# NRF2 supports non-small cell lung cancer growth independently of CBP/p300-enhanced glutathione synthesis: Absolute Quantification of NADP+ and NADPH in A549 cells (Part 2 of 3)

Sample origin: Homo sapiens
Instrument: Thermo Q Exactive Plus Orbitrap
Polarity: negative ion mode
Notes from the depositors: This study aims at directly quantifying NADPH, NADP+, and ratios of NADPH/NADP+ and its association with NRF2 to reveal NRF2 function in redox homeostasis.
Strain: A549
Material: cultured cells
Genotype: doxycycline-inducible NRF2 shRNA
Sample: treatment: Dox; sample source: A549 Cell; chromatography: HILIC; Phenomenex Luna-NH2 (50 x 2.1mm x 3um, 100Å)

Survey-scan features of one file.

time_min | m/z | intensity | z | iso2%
6.17 | 68.996 | 1.2e5 | - | -
6.17 | 94.981 | 1.1e6 | - | -
6.17 | 175.043 | 1.0e6 | - | -
6.17 | 73.030 | 4.1e5 | - | -
6.17 | 76.970 | 3.2e5 | - | -
6.17 | 96.970 | 2.3e5 | - | -
6.17 | 172.966 | 8.4e4 | - | -
6.18 | 172.951 | 7.9e4 | - | -
6.19 | 76.970 | 3.0e5 | - | -
6.19 | 127.002 | 1.8e6 | - | -
6.21 | 61.021 | 7.9e4 | - | -
6.21 | 156.944 | 1.1e6 | - | -
6.21 | 78.959 | 2.3e5 | - | -
6.21 | 99.007 | 2.0e5 | - | -
6.22 | 117.020 | 6.7e4 | - | -
6.22 | 94.981 | 1.1e6 | - | -
6.22 | 73.030 | 4.0e5 | - | -
6.22 | 76.970 | 3.1e5 | - | -
6.22 | 99.007 | 2.1e5 | - | -
6.22 | 82.954 | 2.0e5 | - | -
6.22 | 172.951 | 9.4e4 | - | -
6.23 | 60.017 | 1.8e6 | - | -
6.24 | 94.981 | 1.0e6 | - | -
6.24 | 96.970 | 2.1e5 | - | -
6.25 | 76.970 | 2.9e5 | - | -
6.27 | 60.017 | 1.7e6 | 1 | -
6.27 | 155.947 | 1.9e6 | - | -
6.27 | 156.944 | 1.2e6 | - | -
6.27 | 132.982 | 4.6e5 | - | -
6.28 | 175.043 | 1.1e6 | - | -
6.28 | 78.959 | 2.3e5 | - | -
6.28 | 172.951 | 8.8e4 | - | -
6.28 | 127.002 | 1.8e6 | - | -
6.29 | 142.021 | 1.5e6 | - | -
6.31 | 76.970 | 3.1e5 | - | -
6.31 | 82.954 | 2.0e5 | - | -
6.31 | 127.002 | 1.7e6 | - | -
6.31 | 96.970 | 2.0e5 | - | -
6.31 | 172.951 | 8.8e4 | - | -
6.32 | 116.929 | 1.9e5 | - | -
6.32 | 156.944 | 1.1e6 | - | -
6.32 | 83.025 | 1.9e5 | - | -
6.34 | 73.030 | 3.9e5 | - | -
6.34 | 60.017 | 1.7e6 | - | -
6.36 | 155.947 | 1.7e6 | - | -
6.38 | 60.017 | 2.0e6 | - | -
6.38 | 155.002 | 4.0e5 | 1 | -
6.38 | 99.007 | 2.2e5 | - | -
6.38 | 82.954 | 2.1e5 | - | -
6.39 | 60.017 | 1.8e6 | - | -
6.39 | 154.942 | 1.2e5 | - | -
6.39 | 127.002 | 1.9e6 | - | -
6.40 | 175.043 | 9.9e5 | - | -
6.42 | 155.947 | 1.8e6 | - | -
6.42 | 127.002 | 1.9e6 | - | -
6.42 | 132.982 | 4.5e5 | - | -
6.43 | 94.981 | 1.1e6 | - | -
6.43 | 73.030 | 4.1e5 | - | -
6.43 | 99.007 | 1.9e5 | - | -
6.45 | 60.017 | 2.0e6 | - | -
6.45 | 99.007 | 2.1e5 | - | -
6.46 | 96.970 | 1.8e5 | 1 | -
6.47 | 127.002 | 1.8e6 | - | -
6.47 | 94.981 | 1.2e6 | - | -
6.47 | 175.043 | 1.0e6 | - | -
6.47 | 172.951 | 8.7e4 | - | -
6.48 | 156.944 | 1.1e6 | - | -
6.49 | 61.988 | 1.0e6 | - | -
6.49 | 76.970 | 3.0e5 | - | -
6.49 | 82.954 | 2.5e5 | - | -
6.49 | 78.959 | 2.1e5 | - | -
6.51 | 155.947 | 1.7e6 | - | -
6.51 | 156.944 | 1.1e6 | - | -
6.51 | 127.002 | 1.8e6 | - | -
6.52 | 132.982 | 4.1e5 | - | -
6.53 | 127.002 | 1.8e6 | - | -
6.54 | 156.944 | 1.0e6 | - | -
6.55 | 76.970 | 3.0e5 | - | -
6.55 | 96.970 | 2.0e5 | - | -
6.56 | 60.017 | 1.9e6 | - | -
6.57 | 175.043 | 1.0e6 | - | -
6.57 | 132.982 | 4.1e5 | - | -
6.57 | 60.017 | 1.8e6 | - | -
6.57 | 76.970 | 3.0e5 | - | -
6.57 | 365.054 | 1.8e5 | - | -
6.59 | 60.017 | 1.9e6 | - | -
6.59 | 61.988 | 1.0e6 | - | -
6.60 | 99.007 | 2.2e5 | - | -
6.61 | 83.025 | 2.0e5 | - | -
6.61 | 175.043 | 1.0e6 | - | -
6.63 | 94.981 | 1.1e6 | - | -
6.64 | 132.982 | 4.3e5 | - | -
6.64 | 76.970 | 3.0e5 | - | -
6.64 | 99.007 | 2.0e5 | - | -
6.65 | 156.944 | 1.0e6 | - | -
6.65 | 96.970 | 1.9e5 | - | -
6.66 | 132.982 | 4.3e5 | - | -
6.66 | 121.030 | 1.6e5 | - | -
6.68 | 94.981 | 1.1e6 | - | -
6.68 | 76.970 | 3.1e5 | - | -
6.69 | 82.954 | 2.3e5 | - | -
6.69 | 172.951 | 7.5e4 | - | -
6.70 | 216.986 | 6.9e4 | - | -
6.70 | 154.942 | 1.2e5 | - | -
6.72 | 132.982 | 4.4e5 | - | -
6.72 | 61.021 | 6.7e4 | - | -
6.73 | 78.959 | 2.0e5 | - | -
6.74 | 132.982 | 4.6e5 | - | -
6.74 | 60.017 | 1.9e6 | - | -
6.74 | 175.043 | 1.0e6 | - | -
6.75 | 82.954 | 2.4e5 | - | -
6.77 | 60.017 | 1.9e6 | - | -
6.78 | 61.018 | 2.0e6 | - | -
6.79 | 132.982 | 4.5e5 | - | -
6.79 | 156.944 | 1.2e6 | - | -
6.79 | 94.981 | 1.1e6 | - | -
6.79 | 68.996 | 1.2e5 | - | -
6.80 | 82.954 | 2.4e5 | - | -
6.81 | 127.002 | 1.7e6 | - | -
6.82 | 73.030 | 4.1e5 | - | -
6.82 | 142.020 | 1.5e6 | - | -
6.83 | 132.982 | 4.4e5 | 1 | -
6.83 | 83.025 | 2.1e5 | - | -
6.86 | 156.944 | 1.1e6 | - | -
6.87 | 94.981 | 1.1e6 | - | -
6.87 | 73.030 | 4.0e5 | - | -
6.87 | 99.007 | 2.2e5 | - | -
6.87 | 172.951 | 8.8e4 | - | -
6.87 | 116.929 | 1.9e5 | - | -
6.88 | 175.043 | 9.9e5 | - | -
6.91 | 60.017 | 1.8e6 | 1 | -
6.92 | 99.007 | 1.9e5 | - | -
6.94 | 94.981 | 1.1e6 | - | -
6.94 | 132.982 | 4.2e5 | - | -
6.95 | 175.043 | 1.0e6 | - | -
6.95 | 76.970 | 3.2e5 | - | -
6.95 | 156.944 | 1.0e6 | - | -
6.95 | 99.007 | 2.3e5 | - | -
6.95 | 83.025 | 2.2e5 | - | -
6.96 | 127.002 | 1.8e6 | - | -
6.96 | 154.941 | 1.3e5 | - | -
6.96 | 172.952 | 7.1e4 | - | -
6.97 | 82.954 | 2.1e5 | - | -
6.98 | 132.982 | 4.5e5 | - | -
6.99 | 94.981 | 1.1e6 | - | -
6.99 | 76.970 | 3.1e5 | - | -
7.02 | 155.947 | 1.6e6 | - | -
7.03 | 73.030 | 4.1e5 | - | -
7.03 | 82.954 | 2.4e5 | - | -
7.03 | 172.951 | 8.1e4 | - | -
7.04 | 127.002 | 1.8e6 | - | -
7.04 | 156.944 | 1.2e6 | - | -
7.04 | 94.981 | 1.1e6 | - | -
7.04 | 175.043 | 1.1e6 | - | -
7.04 | 76.970 | 3.2e5 | - | -
7.06 | 172.951 | 8.0e4 | - | -
7.06 | 175.043 | 1.0e6 | - | -
7.06 | 132.982 | 4.4e5 | - | -
7.07 | 127.002 | 1.8e6 | - | -
7.07 | 94.981 | 1.1e6 | - | -
7.07 | 61.988 | 1.0e6 | - | -
7.08 | 156.991 | 2.6e5 | - | -
7.08 | 172.966 | 8.0e4 | - | -
7.09 | 155.947 | 1.7e6 | - | -
7.09 | 142.017 | 8.4e4 | - | -
7.11 | 96.970 | 1.7e5 | - | -
7.11 | 175.043 | 1.1e6 | - | -
7.12 | 60.017 | 1.9e6 | - | -
7.12 | 155.947 | 1.8e6 | - | -
7.12 | 156.944 | 1.2e6 | - | -
7.12 | 132.982 | 4.4e5 | - | -
7.14 | 99.007 | 2.3e5 | - | -
7.14 | 142.017 | 1.2e5 | - | -
7.15 | 82.954 | 2.1e5 | - | -
7.16 | 60.017 | 1.8e6 | - | -
7.17 | 141.012 | 3.0e5 | - | -
7.17 | 127.002 | 1.8e6 | - | -
7.17 | 156.944 | 1.0e6 | - | -
7.18 | 76.970 | 3.0e5 | - | -
7.19 | 132.982 | 4.5e5 | 1 | -
7.19 | 141.012 | 2.8e5 | - | -
7.19 | 141.013 | 2.5e5 | - | -
7.19 | 61.021 | 6.9e4 | - | -
7.21 | 60.017 | 1.8e6 | 1 | -
7.23 | 142.017 | 2.7e5 | - | -
7.23 | 60.017 | 1.9e6 | 1 | -
7.24 | 94.981 | 1.1e6 | - | -
7.24 | 155.002 | 4.0e5 | - | -
7.25 | 60.017 | 1.9e6 | - | -
7.25 | 175.043 | 1.0e6 | - | -
7.25 | 132.982 | 4.4e5 | - | -
7.25 | 76.970 | 2.9e5 | - | -
7.25 | 78.959 | 2.0e5 | - | -
7.25 | 154.941 | 1.2e5 | - | -
7.25 | 543.966 | 7.3e4 | 1 | -
7.25 | 127.002 | 1.7e6 | - | -
7.27 | 155.947 | 1.7e6 | - | -
7.27 | 156.944 | 1.1e6 | - | -
7.27 | 142.017 | 5.2e5 | - | -
7.27 | 82.954 | 2.0e5 | - | -
7.27 | 521.984 | 3.9e5 | - | -
7.28 | 76.970 | 3.0e5 | - | -
7.28 | 172.951 | 8.3e4 | - | -
7.29 | 78.959 | 1.9e5 | - | -
7.29 | 172.951 | 8.7e4 | - | -
7.29 | 154.943 | 1.3e5 | - | -
7.30 | 156.944 | 1.0e6 | - | -
7.31 | 127.002 | 1.7e6 | - | -
7.31 | 155.002 | 3.8e5 | - | -
7.31 | 99.007 | 2.3e5 | - | -
7.31 | 116.929 | 2.2e5 | - | -
7.31 | 76.970 | 3.1e5 | - | -
7.33 | 156.944 | 1.1e6 | - | -
7.33 | 132.982 | 4.4e5 | - | -
7.33 | 120.524 | 1.1e5 | - | -
7.33 | 127.002 | 1.7e6 | - | -
7.33 | 142.017 | 6.7e5 | - | -
7.33 | 241.051 | 1.3e5 | - | -
7.34 | 142.518 | 1.2e5 | - | -
7.34 | 164.012 | 1.7e6 | 2 | -
7.34 | 143.021 | 2.9e5 | - | -
7.34 | 175.002 | 1.2e5 | - | -
7.36 | 196.053 | 1.5e5 | 1 | -
7.36 | 120.022 | 7.1e5 | - | -
7.36 | 285.041 | 3.1e5 | 1 | -
7.36 | 351.013 | 9.7e4 | 1 | -
7.36 | 61.021 | 7.5e4 | - | -
7.37 | 83.025 | 1.9e5 | - | -
7.37 | 154.956 | 7.4e4 | - | -
7.37 | 141.012 | 3.0e5 | - | -
7.37 | 205.013 | 1.4e5 | - | -
7.39 | 68.996 | 1.2e5 | - | -
7.40 | 154.942 | 1.4e5 | - | -
7.40 | 172.951 | 9.9e4 | - | -
7.41 | 60.017 | 2.0e6 | 1 | -
7.41 | 132.982 | 4.6e5 | - | -
7.42 | 60.017 | 1.9e6 | 1 | -
7.42 | 175.043 | 1.0e6 | - | -
7.42 | 76.970 | 3.2e5 | - | -
7.42 | 143.021 | 3.1e5 | - | -
7.42 | 155.947 | 1.5e6 | - | -
7.42 | 172.966 | 7.9e4 | - | -
7.44 | 142.017 | 3.2e5 | - | -
7.44 | 76.970 | 3.0e5 | - | -
7.45 | 94.981 | 1.1e6 | - | -
7.45 | 96.970 | 1.6e5 | - | -
7.46 | 60.017 | 1.9e6 | - | -
7.46 | 156.944 | 1.1e6 | - | -
7.46 | 155.947 | 1.6e6 | - | -
7.47 | 61.988 | 1.0e6 | - | -
7.47 | 154.941 | 1.2e5 | - | -
7.49 | 94.981 | 1.1e6 | - | -
7.49 | 175.043 | 9.7e5 | - | -
7.49 | 76.970 | 3.0e5 | - | -
7.50 | 73.030 | 4.5e5 | - | -
7.50 | 61.021 | 7.8e4 | - | -
7.52 | 82.954 | 2.2e5 | - | -
7.53 | 132.982 | 4.1e5 | - | -
7.54 | 155.947 | 1.6e6 | - | -
7.54 | 76.970 | 2.9e5 | - | -
7.54 | 172.952 | 8.2e4 | - | -
7.55 | 141.012 | 2.6e5 | - | -
7.57 | 83.025 | 2.1e5 | - | -
7.59 | 132.982 | 4.2e5 | - | -
7.59 | 76.970 | 2.9e5 | - | -
7.59 | 99.007 | 2.3e5 | - | -
7.59 | 172.966 | 8.4e4 | - | -
7.59 | 127.002 | 1.7e6 | - | -
7.61 | 94.981 | 1.1e6 | - | -
7.62 | 155.947 | 1.5e6 | - | -
7.62 | 154.942 | 1.2e5 | - | -
7.63 | 127.002 | 1.7e6 | - | -
7.63 | 175.043 | 9.5e5 | - | -
7.63 | 156.944 | 9.8e5 | - | -
7.64 | 76.970 | 2.9e5 | - | -
7.64 | 82.954 | 2.1e5 | - | -
7.64 | 154.942 | 1.2e5 | - | -
7.65 | 60.017 | 1.8e6 | - | -
7.66 | 175.043 | 1.0e6 | - | -
7.66 | 132.982 | 4.1e5 | - | -
7.66 | 141.012 | 2.7e5 | - | -
7.66 | 142.020 | 1.6e6 | - | -
7.66 | 61.988 | 9.6e5 | - | -
7.66 | 76.970 | 3.0e5 | - | -
7.67 | 96.970 | 1.6e5 | - | -
7.70 | 127.002 | 1.7e6 | - | -
7.70 | 155.947 | 1.6e6 | - | -
7.70 | 132.982 | 4.0e5 | - | -
7.70 | 76.970 | 3.0e5 | - | -
7.71 | 216.989 | 1.2e5 | - | -
7.71 | 172.951 | 9.3e4 | - | -
7.73 | 82.954 | 2.2e5 | - | -
7.73 | 175.043 | 1.0e6 | - | -
7.73 | 132.982 | 4.6e5 | - | -
7.73 | 154.942 | 1.1e5 | - | -
7.75 | 154.956 | 7.8e4 | - | -
7.76 | 127.002 | 1.7e6 | - | -
7.76 | 172.966 | 7.0e4 | - | -
7.78 | 76.970 | 3.0e5 | - | -
7.79 | 155.002 | 3.6e5 | - | -
7.80 | 132.982 | 4.2e5 | - | -
7.80 | 99.007 | 2.0e5 | - | -
7.81 | 127.002 | 1.7e6 | - | -
7.81 | 142.020 | 1.5e6 | - | -
7.81 | 82.954 | 2.1e5 | - | -
7.82 | 68.996 | 1.2e5 | - | -
7.82 | 60.017 | 1.8e6 | - | -
7.82 | 156.944 | 1.1e6 | - | -
7.83 | 142.020 | 1.6e6 | - | -
7.83 | 76.970 | 3.0e5 | - | -
7.84 | 82.954 | 2.4e5 | - | -
7.84 | 172.951 | 9.1e4 | - | -
7.84 | 172.952 | 8.5e4 | - | -
7.84 | 73.030 | 3.7e5 | - | -
7.85 | 61.988 | 9.8e5 | - | -
7.87 | 96.970 | 1.5e5 | - | -
7.88 | 156.944 | 1.0e6 | - | -
7.88 | 175.043 | 1.0e6 | - | -
7.88 | 136.992 | 8.3e4 | - | -
7.89 | 127.002 | 1.7e6 | - | -
7.89 | 132.982 | 4.4e5 | - | -
7.91 | 156.944 | 1.1e6 | - | -
7.91 | 99.007 | 2.1e5 | - | -
7.91 | 175.043 | 1.0e6 | - | -
7.91 | 61.021 | 8.2e4 | - | -
7.94 | 61.989 | 9.5e5 | - | -
7.94 | 76.970 | 3.1e5 | - | -
7.95 | 154.941 | 1.2e5 | - | -
7.95 | 155.947 | 1.5e6 | - | -
7.95 | 175.043 | 1.0e6 | - | -
7.96 | 60.017 | 1.9e6 | 1 | -
7.97 | 94.981 | 1.1e6 | - | -
7.97 | 61.988 | 1.0e6 | - | -
7.97 | 76.970 | 3.2e5 | - | -
7.97 | 132.982 | 4.5e5 | - | -
7.98 | 127.002 | 1.7e6 | - | -
7.98 | 82.954 | 2.2e5 | - | -
7.99 | 156.944 | 9.9e5 | - | -
7.99 | 172.966 | 7.1e4 | - | -
8.00 | 142.020 | 1.6e6 | - | -
8.01 | 82.954 | 2.1e5 | - | -
8.02 | 94.981 | 1.0e6 | - | -
8.03 | 155.947 | 1.5e6 | - | -
8.04 | 175.043 | 1.0e6 | - | -
8.05 | 172.952 | 8.0e4 | - | -
8.05 | 172.950 | 8.6e4 | - | -
8.06 | 60.017 | 2.0e6 | 1 | -
8.06 | 96.970 | 1.4e5 | - | -
8.07 | 73.030 | 4.5e5 | - | -
8.07 | 141.012 | 2.9e5 | - | -
8.07 | 142.020 | 1.6e6 | - | -
8.07 | 76.970 | 2.9e5 | - | -
8.09 | 127.002 | 1.7e6 | - | -
8.09 | 155.947 | 1.6e6 | - | -
8.09 | 94.981 | 1.0e6 | - | -
8.09 | 172.966 | 7.3e4 | - | -
8.11 | 76.970 | 3.1e5 | - | -
8.12 | 94.981 | 1.1e6 | - | -
8.12 | 99.007 | 2.0e5 | - | -
8.12 | 127.002 | 1.6e6 | - | -
8.12 | 142.020 | 1.5e6 | - | -
8.12 | 73.030 | 3.9e5 | - | -
8.13 | 60.017 | 1.9e6 | 1 | -
8.14 | 61.018 | 2.0e6 | - | -
8.14 | 76.970 | 2.8e5 | - | -
8.14 | 154.942 | 1.2e5 | - | -
8.15 | 127.002 | 1.7e6 | - | -
8.15 | 132.982 | 4.4e5 | - | -
8.16 | 76.970 | 3.1e5 | - | -
8.18 | 76.970 | 3.1e5 | - | -
8.18 | 99.007 | 2.1e5 | - | -
8.18 | 172.966 | 7.5e4 | - | -
8.19 | 127.002 | 1.7e6 | - | -
8.19 | 82.954 | 2.1e5 | - | -
8.19 | 61.021 | 6.9e4 | - | -
8.20 | 155.947 | 1.7e6 | - | -
8.21 | 94.981 | 1.1e6 | - | -
8.21 | 175.043 | 1.0e6 | - | -
8.22 | 127.002 | 1.7e6 | - | -
8.23 | 73.030 | 4.3e5 | - | -
8.23 | 76.970 | 3.3e5 | - | -
8.23 | 83.025 | 2.2e5 | - | -
8.23 | 60.017 | 1.9e6 | 1 | -
8.23 | 156.944 | 1.1e6 | - | -
8.23 | 132.982 | 4.7e5 | - | -
8.25 | 82.954 | 2.1e5 | - | -
8.25 | 156.991 | 2.5e5 | - | -
8.25 | 172.951 | 8.3e4 | - | -
8.26 | 172.966 | 7.1e4 | - | -
8.27 | 68.996 | 1.2e5 | - | -
8.29 | 156.944 | 1.0e6 | - | -
8.29 | 127.002 | 1.7e6 | - | -
8.30 | 76.970 | 2.7e5 | - | -
8.30 | 82.954 | 2.2e5 | - | -
8.31 | 60.017 | 1.7e6 | - | -
8.33 | 175.043 | 1.1e6 | - | -
8.33 | 136.937 | 1.5e5 | - | -
8.33 | 172.952 | 8.5e4 | - | -
8.33 | 127.002 | 1.7e6 | - | -
8.33 | 94.981 | 1.1e6 | - | -
